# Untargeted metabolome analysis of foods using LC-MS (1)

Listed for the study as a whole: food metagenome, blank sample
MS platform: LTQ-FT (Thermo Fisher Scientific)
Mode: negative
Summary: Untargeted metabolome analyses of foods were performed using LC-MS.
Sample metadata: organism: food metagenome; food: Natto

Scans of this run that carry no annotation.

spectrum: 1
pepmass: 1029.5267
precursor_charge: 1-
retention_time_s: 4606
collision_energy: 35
mass: [667.522, 701.645, 794.257, 891.658, 929.557, 985.561, 986.789, 1000.473, 1011.277, 1012.456]
intensity: [14, 27, 29, 14, 15, 12, 28, 15, 18, 100]

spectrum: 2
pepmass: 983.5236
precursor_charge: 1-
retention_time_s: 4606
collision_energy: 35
mass: [479.493, 499.494, 567.557, 639.379, 657.473, 775.557, 837.563, 921.605, 964.514, 965.576]
intensity: [12, 21, 56, 11, 43, 40, 27, 58, 12, 100]

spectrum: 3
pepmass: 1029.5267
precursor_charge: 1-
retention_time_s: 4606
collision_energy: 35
mass: [706.351, 941.612, 943.703, 944.384, 970.192, 1001.179, 1004.143, 1009.515, 1012.211, 1013.875]
intensity: [100, 49, 75, 51, 81, 48, 88, 61, 62, 64]

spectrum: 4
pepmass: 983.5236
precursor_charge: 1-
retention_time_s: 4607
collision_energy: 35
mass: [499.393, 567.499, 639.359, 657.459, 658.472, 775.476, 921.499, 922.555, 965.418, 966.479]
intensity: [20, 42, 22, 45, 27, 40, 66, 24, 100, 49]

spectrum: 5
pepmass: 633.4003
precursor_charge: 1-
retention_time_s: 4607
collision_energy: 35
mass: [426.340, 437.478, 438.376, 456.039, 457.516, 458.474, 574.309, 591.339, 616.554, 617.482]
intensity: [30, 19, 54, 34, 56, 67, 37, 43, 100, 56]

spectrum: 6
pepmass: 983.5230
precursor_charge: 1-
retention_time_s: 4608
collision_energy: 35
mass: [479.529, 499.610, 567.547, 657.565, 775.566, 793.607, 837.502, 921.491, 923.716, 965.468]
intensity: [13, 19, 35, 45, 37, 14, 21, 59, 14, 100]

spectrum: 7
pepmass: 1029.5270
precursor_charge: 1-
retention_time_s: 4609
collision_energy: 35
mass: [420.701, 524.713, 881.412, 937.052, 945.721, 987.621, 1000.740, 1013.587, 1014.609, 1016.149]
intensity: [32, 21, 18, 32, 60, 100, 20, 68, 52, 27]

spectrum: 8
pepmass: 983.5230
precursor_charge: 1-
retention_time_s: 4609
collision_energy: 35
mass: [567.593, 639.432, 657.489, 775.417, 776.418, 837.517, 921.445, 922.455, 965.470, 966.548]
intensity: [57, 21, 45, 45, 21, 22, 70, 30, 100, 54]

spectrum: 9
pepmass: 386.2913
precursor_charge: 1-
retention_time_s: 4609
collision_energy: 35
mass: [342.313, 368.365]
intensity: [100, 2]

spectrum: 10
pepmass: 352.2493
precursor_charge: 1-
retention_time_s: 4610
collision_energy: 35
mass: [125.058, 184.072, 198.208, 210.160, 228.171, 233.212, 271.272, 290.308, 334.296, 335.269]
intensity: [6, 17, 14, 6, 56, 13, 6, 15, 100, 7]

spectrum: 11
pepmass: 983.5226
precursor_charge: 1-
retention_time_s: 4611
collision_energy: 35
mass: [479.535, 499.512, 567.542, 639.351, 657.523, 775.428, 837.451, 921.501, 964.938, 965.573]
intensity: [20, 28, 51, 18, 39, 54, 25, 60, 19, 100]

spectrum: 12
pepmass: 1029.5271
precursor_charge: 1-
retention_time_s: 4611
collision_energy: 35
mass: [860.221, 867.943, 871.744, 986.685, 987.973, 995.299, 999.804, 1000.823, 1013.454, 1015.970]
intensity: [40, 54, 32, 100, 76, 35, 30, 32, 57, 46]

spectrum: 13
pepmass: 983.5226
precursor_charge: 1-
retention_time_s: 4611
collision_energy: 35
mass: [499.441, 567.509, 639.415, 657.438, 775.523, 837.631, 921.540, 922.525, 965.488, 966.514]
intensity: [21, 50, 21, 46, 39, 17, 62, 17, 100, 44]

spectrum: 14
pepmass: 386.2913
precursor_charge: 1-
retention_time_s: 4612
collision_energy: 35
mass: [342.315, 368.345]
intensity: [100, 2]

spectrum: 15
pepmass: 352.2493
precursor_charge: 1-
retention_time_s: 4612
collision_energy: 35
mass: [131.994, 156.185, 184.179, 210.176, 228.189, 233.230, 271.257, 307.744, 333.136, 334.359]
intensity: [6, 6, 25, 6, 36, 32, 12, 7, 8, 100]

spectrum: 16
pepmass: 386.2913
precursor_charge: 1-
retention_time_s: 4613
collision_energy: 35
mass: [342.286, 368.404]
intensity: [100, 2]

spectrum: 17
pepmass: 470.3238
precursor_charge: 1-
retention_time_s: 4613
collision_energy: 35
mass: [327.414, 353.314, 452.356]
intensity: [2, 3, 100]

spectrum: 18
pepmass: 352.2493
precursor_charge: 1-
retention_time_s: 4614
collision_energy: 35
mass: [184.156, 198.161, 199.245, 228.193, 233.136, 308.378, 309.064, 316.258, 334.257, 335.309]
intensity: [30, 15, 3, 42, 5, 15, 3, 5, 100, 7]

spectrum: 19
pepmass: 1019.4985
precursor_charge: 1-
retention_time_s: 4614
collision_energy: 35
mass: [468.563, 567.582, 656.345, 946.385, 950.198, 975.736, 983.682, 987.925, 988.689, 1001.577]
intensity: [7, 8, 6, 12, 9, 10, 100, 8, 7, 23]

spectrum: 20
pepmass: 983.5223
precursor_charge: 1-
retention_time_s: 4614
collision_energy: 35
mass: [500.392, 567.528, 568.502, 658.411, 776.469, 794.422, 922.507, 923.505, 966.487, 967.610]
intensity: [16, 17, 31, 46, 38, 15, 51, 22, 100, 31]

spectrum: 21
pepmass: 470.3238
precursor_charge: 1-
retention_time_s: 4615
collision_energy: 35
mass: [327.353, 353.295, 452.344]
intensity: [2, 3, 100]

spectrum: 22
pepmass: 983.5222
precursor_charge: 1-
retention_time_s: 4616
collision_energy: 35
mass: [567.427, 568.476, 657.576, 658.495, 776.508, 838.625, 922.566, 923.466, 966.470, 967.545]
intensity: [18, 39, 16, 44, 37, 14, 43, 25, 100, 45]

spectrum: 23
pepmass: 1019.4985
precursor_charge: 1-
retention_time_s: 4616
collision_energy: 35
mass: [672.511, 692.742, 836.381, 851.602, 854.554, 929.430, 932.687, 983.596, 1001.159, 1002.021]
intensity: [6, 5, 5, 4, 8, 6, 6, 100, 11, 9]

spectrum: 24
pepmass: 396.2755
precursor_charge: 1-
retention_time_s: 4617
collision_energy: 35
mass: [352.338, 353.309]
intensity: [100, 78]

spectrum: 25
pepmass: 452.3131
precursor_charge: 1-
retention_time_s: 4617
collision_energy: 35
mass: [141.032, 198.255, 240.258, 284.270, 310.355, 352.399, 364.392, 408.399]
intensity: [1, 2, 10, 1, 2, 19, 2, 100]

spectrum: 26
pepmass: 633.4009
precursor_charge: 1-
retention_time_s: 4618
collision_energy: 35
mass: [409.423, 425.480, 437.432, 455.503, 457.433, 481.485, 531.377, 573.557, 588.598, 615.499]
intensity: [19, 83, 62, 22, 100, 16, 12, 74, 14, 86]

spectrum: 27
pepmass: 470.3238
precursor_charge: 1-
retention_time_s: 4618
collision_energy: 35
mass: [327.403, 353.374, 452.377]
intensity: [2, 3, 100]

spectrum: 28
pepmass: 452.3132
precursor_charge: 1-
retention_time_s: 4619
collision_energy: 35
mass: [198.221, 240.193, 284.222, 310.333, 352.409, 364.348, 408.420]
intensity: [1, 8, 1, 3, 19, 3, 100]

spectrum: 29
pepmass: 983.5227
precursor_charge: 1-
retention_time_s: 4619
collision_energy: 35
mass: [567.477, 568.476, 640.437, 657.415, 658.480, 776.566, 922.463, 923.585, 966.489, 967.511]
intensity: [25, 34, 26, 17, 41, 37, 63, 21, 100, 40]

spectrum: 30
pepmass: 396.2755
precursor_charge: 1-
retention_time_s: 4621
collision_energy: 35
mass: [352.299]
intensity: [100]

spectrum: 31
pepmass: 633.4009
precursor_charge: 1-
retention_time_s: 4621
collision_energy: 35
mass: [425.437, 437.400, 457.361, 481.488, 489.363, 499.442, 531.320, 573.458, 597.019, 615.374]
intensity: [51, 39, 43, 19, 42, 9, 16, 34, 12, 100]

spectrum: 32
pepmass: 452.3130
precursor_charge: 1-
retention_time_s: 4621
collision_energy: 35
mass: [141.009, 198.246, 240.276, 284.177, 310.256, 352.329, 364.394, 408.406, 409.174]
intensity: [1, 1, 7, 1, 3, 18, 2, 100, 1]

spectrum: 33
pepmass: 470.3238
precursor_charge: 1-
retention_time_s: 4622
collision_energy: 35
mass: [241.280, 283.204, 328.338, 340.326, 354.328, 427.426, 435.472, 441.462, 452.352, 453.456]
intensity: [1, 7, 1, 1, 2, 2, 2, 2, 43, 100]

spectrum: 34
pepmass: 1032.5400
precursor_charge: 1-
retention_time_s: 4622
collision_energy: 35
mass: [669.388, 704.359, 856.276, 972.472, 988.644, 995.250, 1000.982, 1002.722, 1013.691, 1014.574]
intensity: [23, 40, 58, 19, 100, 37, 66, 67, 28, 88]

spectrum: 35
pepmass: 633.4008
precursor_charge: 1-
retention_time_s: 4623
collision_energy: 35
mass: [425.461, 427.526, 437.466, 455.412, 457.446, 481.538, 489.542, 573.494, 614.899, 615.569]
intensity: [73, 40, 36, 16, 49, 29, 47, 51, 23, 100]

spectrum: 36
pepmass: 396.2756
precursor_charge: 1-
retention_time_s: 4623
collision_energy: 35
mass: [352.290]
intensity: [100]

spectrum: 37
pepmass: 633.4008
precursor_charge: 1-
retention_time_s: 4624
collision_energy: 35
mass: [426.387, 437.438, 438.494, 490.472, 553.369, 573.516, 574.474, 590.423, 615.493, 616.521]
intensity: [44, 29, 45, 33, 32, 27, 46, 42, 57, 100]

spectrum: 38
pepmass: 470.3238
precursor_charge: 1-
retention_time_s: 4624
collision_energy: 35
mass: [223.058, 241.215, 283.204, 328.255, 340.246, 427.281, 435.427, 441.482, 452.406, 453.433]
intensity: [2, 3, 9, 1, 2, 2, 4, 3, 32, 100]

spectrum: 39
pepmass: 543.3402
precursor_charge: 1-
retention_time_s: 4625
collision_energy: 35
mass: [412.406, 442.393, 456.361, 469.417, 481.457, 499.378, 512.620, 513.387, 525.456]
intensity: [8, 3, 3, 16, 2, 100, 1, 11, 4]

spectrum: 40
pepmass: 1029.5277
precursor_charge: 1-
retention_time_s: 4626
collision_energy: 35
mass: [671.410, 684.585, 759.395, 886.443, 938.649, 966.471, 984.690, 987.179, 1006.980, 1011.581]
intensity: [33, 26, 37, 54, 53, 51, 100, 79, 29, 48]

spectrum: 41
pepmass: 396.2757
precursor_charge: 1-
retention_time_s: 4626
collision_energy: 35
mass: [352.264]
intensity: [100]

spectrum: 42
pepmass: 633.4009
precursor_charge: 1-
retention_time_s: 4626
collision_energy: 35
mass: [455.365, 456.690, 457.393, 458.432, 481.447, 573.357, 574.410, 590.336, 615.434, 616.529]
intensity: [38, 31, 25, 53, 44, 41, 29, 53, 69, 100]

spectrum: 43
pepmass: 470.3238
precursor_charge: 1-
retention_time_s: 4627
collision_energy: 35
mass: [223.064, 229.158, 241.197, 283.200, 340.301, 354.140, 427.379, 435.322, 441.417, 453.464]
intensity: [4, 2, 5, 17, 3, 2, 2, 4, 4, 100]

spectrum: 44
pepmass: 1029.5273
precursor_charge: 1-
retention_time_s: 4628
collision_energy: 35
mass: [665.126, 898.776, 912.560, 963.129, 984.530, 985.894, 993.588, 999.855, 1006.890, 1011.501]
intensity: [21, 21, 16, 26, 21, 20, 43, 29, 19, 100]

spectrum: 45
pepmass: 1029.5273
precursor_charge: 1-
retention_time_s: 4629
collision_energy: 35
mass: [567.373, 653.476, 673.683, 794.622, 929.778, 986.611, 988.772, 1000.522, 1011.361, 1012.572]
intensity: [19, 12, 11, 11, 27, 37, 10, 18, 50, 100]

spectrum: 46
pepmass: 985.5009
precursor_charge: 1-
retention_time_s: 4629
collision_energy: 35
mass: [480.523, 658.366, 659.319, 776.493, 811.445, 922.354, 923.315, 941.421, 966.575, 967.599]
intensity: [24, 43, 24, 61, 25, 49, 71, 66, 100, 88]

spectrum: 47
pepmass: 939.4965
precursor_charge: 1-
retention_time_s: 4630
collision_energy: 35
mass: [485.446, 553.438, 625.249, 643.491, 731.390, 793.450, 877.400, 893.519, 895.800, 921.557]
intensity: [26, 20, 9, 68, 32, 20, 22, 10, 8, 100]

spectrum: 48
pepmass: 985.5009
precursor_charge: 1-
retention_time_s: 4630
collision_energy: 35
mass: [658.646, 732.424, 842.879, 858.615, 941.682, 942.726, 955.635, 967.763, 968.659, 972.744]
intensity: [49, 23, 35, 61, 54, 39, 48, 100, 39, 26]

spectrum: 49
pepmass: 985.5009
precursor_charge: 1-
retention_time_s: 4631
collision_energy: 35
mass: [640.416, 658.371, 777.618, 922.716, 923.493, 925.503, 940.640, 941.603, 966.506, 967.478]
intensity: [19, 37, 21, 41, 21, 23, 26, 50, 89, 100]

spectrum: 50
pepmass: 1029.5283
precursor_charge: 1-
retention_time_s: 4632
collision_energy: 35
mass: [727.771, 770.516, 847.189, 855.572, 984.676, 985.359, 988.918, 993.624, 999.570, 1011.036]
intensity: [49, 57, 48, 36, 87, 100, 70, 26, 33, 97]

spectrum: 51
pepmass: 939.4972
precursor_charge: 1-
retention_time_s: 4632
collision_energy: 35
mass: [465.481, 485.534, 553.486, 581.400, 643.409, 731.430, 749.413, 793.511, 877.498, 921.352]
intensity: [16, 29, 25, 10, 55, 28, 7, 16, 28, 100]

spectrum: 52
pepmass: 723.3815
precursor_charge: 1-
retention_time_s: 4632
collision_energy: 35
mass: [397.232, 415.337, 662.547, 677.255, 678.741, 713.904]
intensity: [8, 2, 1, 100, 2, 1]

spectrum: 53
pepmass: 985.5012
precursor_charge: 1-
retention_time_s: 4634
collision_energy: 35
mass: [543.455, 640.345, 686.468, 911.194, 922.524, 925.336, 940.781, 941.696, 966.613, 967.464]
intensity: [18, 34, 23, 21, 18, 25, 51, 31, 80, 100]

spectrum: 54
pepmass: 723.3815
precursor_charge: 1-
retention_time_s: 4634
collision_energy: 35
mass: [397.255, 415.190, 677.235, 679.434]
intensity: [7, 1, 100, 1]

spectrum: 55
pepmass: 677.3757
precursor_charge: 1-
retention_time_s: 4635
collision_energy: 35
mass: [235.110, 253.209, 279.279, 287.147, 305.100, 397.196, 415.225, 472.540, 616.442, 632.467]
intensity: [5, 3, 4, 4, 5, 100, 41, 1, 2, 1]

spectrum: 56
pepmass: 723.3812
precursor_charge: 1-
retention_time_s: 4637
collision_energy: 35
mass: [397.223, 677.334]
intensity: [7, 100]

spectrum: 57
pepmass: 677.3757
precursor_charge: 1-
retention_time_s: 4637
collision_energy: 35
mass: [235.140, 253.097, 279.274, 287.140, 305.188, 323.331, 397.195, 415.243, 472.459, 616.426]
intensity: [6, 2, 6, 3, 6, 1, 100, 36, 1, 1]

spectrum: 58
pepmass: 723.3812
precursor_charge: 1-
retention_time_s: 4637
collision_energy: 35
mass: [397.221, 677.224, 678.293]
intensity: [3, 100, 4]

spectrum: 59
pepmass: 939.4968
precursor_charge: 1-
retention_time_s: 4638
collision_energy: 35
mass: [485.475, 486.527, 553.458, 643.448, 644.521, 731.383, 877.576, 878.651, 921.434, 922.551]
intensity: [30, 15, 34, 73, 15, 26, 19, 14, 100, 46]

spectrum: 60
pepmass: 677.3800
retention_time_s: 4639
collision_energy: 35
mass: [235.191, 253.177, 279.328, 287.232, 305.165, 323.151, 397.145, 415.205, 659.414]
intensity: [6, 2, 5, 4, 6, 1, 100, 40, 1]
